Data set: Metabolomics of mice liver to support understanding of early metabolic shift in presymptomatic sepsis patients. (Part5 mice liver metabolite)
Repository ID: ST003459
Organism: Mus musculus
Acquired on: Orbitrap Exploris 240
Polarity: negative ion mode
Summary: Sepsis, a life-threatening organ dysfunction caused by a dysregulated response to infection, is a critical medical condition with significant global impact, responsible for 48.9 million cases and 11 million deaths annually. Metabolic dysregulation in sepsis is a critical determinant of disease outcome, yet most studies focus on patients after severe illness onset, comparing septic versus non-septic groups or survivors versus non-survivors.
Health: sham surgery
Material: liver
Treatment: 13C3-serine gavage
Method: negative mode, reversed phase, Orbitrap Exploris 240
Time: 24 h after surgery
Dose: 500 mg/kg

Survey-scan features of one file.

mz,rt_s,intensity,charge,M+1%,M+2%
547.239,417,4.0e4,-,-,-
384.175,417,2.0e5,1,19,-
653.801,417,1.4e5,2,70,-
333.178,417,1.0e5,-,-,-
406.199,417,7.2e4,-,-,-
433.246,417,6.0e4,-,-,-
316.187,417,6.0e4,-,-,-
225.161,417,5.9e4,-,-,-
306.159,417,5.9e4,-,-,-
270.182,417,5.6e4,-,-,-
131.071,417,4.1e4,-,-,-
406.235,417,4.1e4,-,-,-
201.113,418,2.3e5,-,-,-
378.203,418,1.0e5,-,-,-
202.109,418,6.4e4,-,-,-
514.325,418,6.2e4,-,-,-
429.236,418,5.0e4,-,-,-
565.322,418,4.6e4,-,-,-
344.219,419,2.2e5,-,-,-
626.302,419,1.3e5,-,-,-
558.315,419,9.7e4,-,-,-
548.288,419,8.7e4,-,-,-
458.212,419,8.3e4,-,-,-
575.305,419,7.3e4,-,-,-
364.188,419,7.2e4,-,-,-
549.218,419,5.4e4,-,-,-
527.270,419,4.4e4,-,-,-
213.113,419,1.4e5,-,-,-
348.193,419,9.6e4,-,-,-
456.233,420,1.8e5,1,24,-
172.098,420,1.1e5,-,-,-
318.192,420,1.1e5,-,-,-
127.076,420,1.0e5,-,-,-
196.025,420,8.3e4,-,-,-
199.043,420,8.2e4,-,-,-
103.040,420,7.4e4,-,-,-
334.177,420,5.8e4,-,-,-
413.277,420,5.7e4,-,-,-
752.837,420,5.2e4,-,-,-
378.217,420,5.2e4,-,-,-
405.235,420,4.3e4,-,-,-
111.082,421,5.5e4,-,-,-
590.245,421,3.8e4,-,-,-
244.985,421,2.6e5,-,-,-
180.989,421,1.4e5,-,-,-
137.024,421,8.5e4,-,-,-
229.108,422,2.7e5,-,-,-
261.134,422,6.4e4,-,-,-
660.808,422,5.9e4,-,-,-
670.361,423,1.8e5,-,-,-
159.916,423,9.0e4,-,-,-
241.054,423,4.7e4,-,-,-
798.419,423,4.4e4,-,-,-
437.208,423,4.3e4,-,-,-
557.331,423,1.5e5,1,29,-
157.087,423,6.6e4,-,-,-
334.036,423,5.8e4,-,-,-
624.323,423,4.9e4,-,-,-
487.306,424,8.2e4,-,-,-
182.989,424,7.9e4,-,-,-
514.325,424,7.5e4,-,-,-
565.322,424,6.1e4,-,-,-
497.335,424,4.1e4,-,-,-
488.205,425,2.0e5,1,24,-
285.080,425,6.9e4,-,-,-
364.188,425,6.7e4,-,-,-
410.189,425,6.4e4,-,-,-
392.183,425,4.5e4,-,-,-
490.267,425,3.9e4,-,-,-
609.235,425,1.1e5,-,-,-
723.228,425,8.5e4,-,-,-
255.087,425,7.1e4,-,-,-
483.239,425,5.5e4,-,-,-
230.986,426,1.2e5,-,-,-
561.255,426,9.8e4,-,-,-
144.045,426,6.0e4,-,-,-
294.982,426,5.8e4,-,-,-
447.262,426,3.7e4,-,-,-
227.093,427,2.4e5,-,-,-
261.134,427,1.9e5,-,-,-
471.265,427,1.7e5,-,-,-
119.908,427,1.0e5,-,-,-
585.258,427,8.3e4,-,-,-
754.403,427,7.3e4,1,22,-
142.914,427,6.0e4,-,-,-
751.397,427,8.0e4,2,80,-
234.924,428,7.5e4,-,-,-
541.286,428,3.9e4,-,-,-
443.288,429,6.0e4,-,-,-
213.015,429,6.0e4,-,-,-
253.145,429,4.4e4,-,-,-
372.214,430,9.2e4,-,-,-
343.140,430,4.1e4,-,-,-
392.232,430,2.1e5,-,-,-
419.251,430,1.8e5,-,-,-
376.224,430,1.8e5,-,-,-
485.223,430,1.1e5,-,-,-
552.214,430,1.0e5,-,-,-
415.237,430,7.9e4,-,-,-
666.207,430,7.1e4,-,-,-
